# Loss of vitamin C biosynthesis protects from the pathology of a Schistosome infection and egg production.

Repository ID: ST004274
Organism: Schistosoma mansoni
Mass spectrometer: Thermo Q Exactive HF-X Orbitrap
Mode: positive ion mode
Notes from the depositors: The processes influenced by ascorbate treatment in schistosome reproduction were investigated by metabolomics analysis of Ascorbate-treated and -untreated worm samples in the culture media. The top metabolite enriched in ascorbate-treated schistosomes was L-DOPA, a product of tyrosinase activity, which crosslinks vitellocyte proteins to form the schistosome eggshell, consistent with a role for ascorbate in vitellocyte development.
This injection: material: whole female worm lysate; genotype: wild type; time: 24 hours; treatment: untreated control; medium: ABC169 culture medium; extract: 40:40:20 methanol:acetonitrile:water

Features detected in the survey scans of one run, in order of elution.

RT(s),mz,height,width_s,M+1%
788,88.076,2.5e6,12,-
788,145.008,4.7e4,16,-
789,187.037,1.5e5,22,-
789,143.039,1.0e5,19,-
789,157.097,8.7e4,13,-
789,145.097,8.5e4,9,-
789,335.943,8.0e4,20,-
789,76.076,7.8e4,13,-
789,403.178,7.3e4,22,-
789,150.112,6.9e4,20,-
791,281.968,1.0e5,8,-
791,205.097,9.5e4,12,-
791,111.074,7.3e4,51,-
791,197.016,7.0e4,8,-
791,188.070,5.9e4,37,-
791,344.227,4.9e4,13,-
791,168.068,4.5e4,12,-
792,128.070,1.1e6,11,-
792,462.145,9.5e5,24,-
792,445.118,8.5e5,26,36
792,371.100,5.1e5,12,-
792,250.050,4.6e5,6,-
792,429.087,4.4e5,26,-
792,189.134,3.0e5,10,-
792,186.123,2.1e5,12,-
792,223.063,2.1e5,5,-
792,375.936,1.9e5,10,-
792,374.902,1.9e5,21,-
792,79.990,1.8e5,36,-
792,269.107,1.4e5,9,-
792,419.314,1.4e5,23,-
792,390.875,1.4e5,12,-
792,126.102,1.4e5,14,-
792,228.195,1.3e5,6,-
792,225.396,1.3e5,11,-
792,369.121,1.2e5,6,-
792,159.076,1.2e5,11,-
792,167.081,1.1e5,9,-
792,311.944,1.0e5,21,-
792,212.100,1.0e5,21,-
